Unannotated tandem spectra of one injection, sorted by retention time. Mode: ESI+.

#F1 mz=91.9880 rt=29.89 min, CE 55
major (>25%): [52.0250	61.8895	61.9006	65.0626	68.9504	71.0001	80.8842	82.0362	82.9468	89.9872]

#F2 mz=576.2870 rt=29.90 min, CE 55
major (>25%): [50.0368	78.9026	116.9159	131.0770	186.2052	383.1334	397.3608]

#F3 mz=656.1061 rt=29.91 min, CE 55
major (>25%): [60.1518	78.6024	401.9118]

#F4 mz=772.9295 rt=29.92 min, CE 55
major (>25%): [58.2702	104.1258	123.2021	123.2565	145.6411	149.2628	250.4044	302.7917	323.5738	694.2397]

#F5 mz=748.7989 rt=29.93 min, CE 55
major (>25%): [310.8507	402.0412	561.0256	649.0991]

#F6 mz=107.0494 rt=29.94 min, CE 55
major (>25%): [51.0150	64.0343	65.9596	69.9115	74.8924	80.1129	80.9660	84.0063	87.0063	91.9702]

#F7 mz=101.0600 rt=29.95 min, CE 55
major (>25%): [51.4796	55.8312	60.7645	70.2934	70.7909	74.4089	90.0394]

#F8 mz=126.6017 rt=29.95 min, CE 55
major (>25%): [51.2067	51.7054	56.5296	56.8530	67.6744	92.4399	102.8903	110.8220	120.0894]

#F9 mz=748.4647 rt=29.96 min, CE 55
major (>25%): [52.9075	59.1141	90.6097	125.6502	146.5474	160.2581	202.2294	257.4082	553.3476]

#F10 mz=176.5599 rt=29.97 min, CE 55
major (>25%): [60.4373	61.5877	66.8553	67.4960]

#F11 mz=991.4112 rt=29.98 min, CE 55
major (>25%): [97.1005	345.0451	371.1920	553.5620	676.5917]

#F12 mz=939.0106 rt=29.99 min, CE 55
major (>25%): [69.0278	243.7683	277.2408	460.1980]

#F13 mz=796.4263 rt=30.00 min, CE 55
major (>25%): [55.5602	55.7834	60.2742	60.3931	61.8631	68.1872	72.8525	88.4331	196.1316	363.8153]

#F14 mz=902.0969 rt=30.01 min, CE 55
major (>25%): [95.0269	118.9797	347.2066	392.0720]

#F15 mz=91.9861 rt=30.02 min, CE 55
major (>25%): [50.7679	57.0926	63.7731]

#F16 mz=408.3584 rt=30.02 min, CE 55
major (>25%): [51.3869	54.2355	55.1945	55.8045	59.5648	66.0843	75.1022	124.4840	179.5107	324.9223]

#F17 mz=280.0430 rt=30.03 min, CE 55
major (>25%): [56.9799	66.2604	67.1694	72.1421	77.5062	85.0899	95.6929	154.0925	163.3033	183.6298]

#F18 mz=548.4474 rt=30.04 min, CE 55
major (>25%): [50.9247	62.9326	123.0930	154.0830	219.9237	233.2076	307.1901	408.7003]

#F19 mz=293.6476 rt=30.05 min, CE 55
major (>25%): [56.3315	56.9366	59.5810	63.2585	63.8490	68.2754	151.3089	164.7034	239.7004]

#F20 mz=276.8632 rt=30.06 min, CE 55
major (>25%): [63.1880	73.4455	74.5725	74.7012	84.0946]

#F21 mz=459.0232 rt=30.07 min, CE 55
major (>25%): [58.5039	63.1952	69.3738	76.8022	84.8622	91.5144	106.4630	189.5682	313.7917]

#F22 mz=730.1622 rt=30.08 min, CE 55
major (>25%): [86.1159	113.1554	264.7693	311.1006	387.1140	627.2774	704.7874]

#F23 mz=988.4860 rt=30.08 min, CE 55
major (>25%): [124.0573	158.9044	192.2003	219.0188	263.0785	393.6597	486.8818]

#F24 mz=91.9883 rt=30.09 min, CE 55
major (>25%): [52.6617	63.1081	78.9725	80.3039	80.3641]

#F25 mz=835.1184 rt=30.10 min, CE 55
major (>25%): [121.0061	159.0677	299.7412	320.9302	633.1435	677.0090	723.5807]

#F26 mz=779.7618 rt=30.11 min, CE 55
major (>25%): [57.0524	75.9477	103.0230	424.9711	532.3309	715.0338]

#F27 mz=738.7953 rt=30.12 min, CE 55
major (>25%): [113.0413	327.3367	348.3697]

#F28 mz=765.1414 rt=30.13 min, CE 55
major (>25%): [61.5862	75.6312	234.5805	373.5649	375.5874	396.7901	410.0387]

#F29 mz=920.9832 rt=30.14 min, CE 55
major (>25%): [78.0472	236.8118	439.0123	501.1038]

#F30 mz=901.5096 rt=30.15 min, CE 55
major (>25%): [66.9680	74.0704	347.2148	452.4233	764.0264]

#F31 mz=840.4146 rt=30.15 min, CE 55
major (>25%): [58.4995	59.3350	65.6806	69.8023	122.4804	245.3610	267.1674	302.1507	312.6279	655.2394]

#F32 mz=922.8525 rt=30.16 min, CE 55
major (>25%): [96.5896	132.7785	135.4728	240.8906	516.8915]

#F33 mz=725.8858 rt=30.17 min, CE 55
major (>25%): [73.0342	75.9603	220.0774	373.0561]

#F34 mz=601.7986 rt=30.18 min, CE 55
major (>25%): [76.9642	119.0197	125.0392	220.0468	347.6617]

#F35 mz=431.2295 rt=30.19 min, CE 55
major (>25%): [71.0996	93.0930	107.8711	133.0256	162.8148	176.9086	218.1376	251.1197	342.3790]

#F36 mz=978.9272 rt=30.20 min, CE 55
major (>25%): [356.3305	365.1549	864.1251	925.3901]

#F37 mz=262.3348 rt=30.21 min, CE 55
major (>25%): [79.0185	103.0578	104.1367	125.1482]

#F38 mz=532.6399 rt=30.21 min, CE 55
major (>25%): [57.7438	76.3155	110.1600	110.7420	147.5965	216.3202	338.4836	490.5503]

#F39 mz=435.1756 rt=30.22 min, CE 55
major (>25%): [90.0662	99.1453	124.2703	208.0545	272.9765]

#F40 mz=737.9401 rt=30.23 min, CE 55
major (>25%): [59.8872	59.9796	80.0986	108.8904	398.2321	411.1037	668.3688]

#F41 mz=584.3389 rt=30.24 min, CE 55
major (>25%): [50.8138	51.1800	77.4755	90.5465	113.3061	191.6299	225.7688	315.5025	493.9672]

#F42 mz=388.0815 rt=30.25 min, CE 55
major (>25%): [64.9162	166.4766	258.4480]

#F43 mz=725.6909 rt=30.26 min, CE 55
major (>25%): [71.0196	277.8612	497.3052	647.1553]

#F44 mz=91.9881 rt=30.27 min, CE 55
major (>25%): [55.8129	64.6975	66.5162]

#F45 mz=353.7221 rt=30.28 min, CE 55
major (>25%): [53.0392	57.9684	93.9162	284.0166]

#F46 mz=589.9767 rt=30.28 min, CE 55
major (>25%): [95.1033	206.0822	264.9933	320.8412	382.7359	486.8821]

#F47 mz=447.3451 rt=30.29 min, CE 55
major (>25%): [59.9737	61.9968	77.9389	87.9705	174.1276	211.8846	317.8426]

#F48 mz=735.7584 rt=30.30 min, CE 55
major (>25%): [53.9705	213.9414	294.9223	370.1919]

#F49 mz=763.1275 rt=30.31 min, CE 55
major (>25%): [125.0910	127.0789	400.0802	564.0549	732.4969]

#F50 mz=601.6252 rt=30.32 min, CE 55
major (>25%): [102.8614	103.1005	110.1227	136.0269	176.2250	299.1078	381.8053	551.5439]

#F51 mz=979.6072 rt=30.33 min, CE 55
major (>25%): [89.7799	143.4682	147.6964	166.1792	447.8084	835.5706]

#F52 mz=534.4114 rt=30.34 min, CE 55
major (>25%): [59.5323	63.9513	68.6200	74.5383	80.7892	113.9796	151.2756	168.2483	213.3375	398.4016]

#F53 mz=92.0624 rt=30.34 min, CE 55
major (>25%): [51.1606	55.6567	76.1553	77.9373]

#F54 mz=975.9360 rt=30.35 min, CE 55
major (>25%): [71.4002	76.6194	186.6671	197.5638	323.9253	650.3214]

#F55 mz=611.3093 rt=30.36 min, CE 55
major (>25%): [54.9051	65.7086	90.6516	136.5443	160.2904	175.6431	211.3087	252.5090	303.4348	451.5179]

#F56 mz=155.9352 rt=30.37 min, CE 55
major (>25%): [51.1981	59.6838	62.6859	65.6722	70.3779]

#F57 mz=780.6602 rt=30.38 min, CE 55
major (>25%): [59.0887	59.9233	91.1294	105.0355	117.0429	127.9788	335.2296	462.4008	748.7285]

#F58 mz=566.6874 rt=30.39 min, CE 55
major (>25%): [64.0590	74.7705	89.7274	112.7714	128.4109	170.7672	223.6449	273.5039	493.4173]

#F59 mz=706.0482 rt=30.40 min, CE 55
major (>25%): [74.0313	155.0743	632.4291	687.3963]

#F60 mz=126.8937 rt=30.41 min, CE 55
major (>25%): [50.8637	52.0923	80.3672	90.3525	105.8390]

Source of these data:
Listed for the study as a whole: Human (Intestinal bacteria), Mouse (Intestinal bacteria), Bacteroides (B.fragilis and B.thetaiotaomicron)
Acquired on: Thermo Q-Exactive HF
Study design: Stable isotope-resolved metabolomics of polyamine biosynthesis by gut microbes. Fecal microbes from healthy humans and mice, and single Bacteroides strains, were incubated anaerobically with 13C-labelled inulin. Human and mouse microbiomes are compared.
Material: culture medium supernatant
Time: 24 h
Method: Fmoc-derivatization-LC-HRMS
Treatment: 13C-labelled inulin tracer
Data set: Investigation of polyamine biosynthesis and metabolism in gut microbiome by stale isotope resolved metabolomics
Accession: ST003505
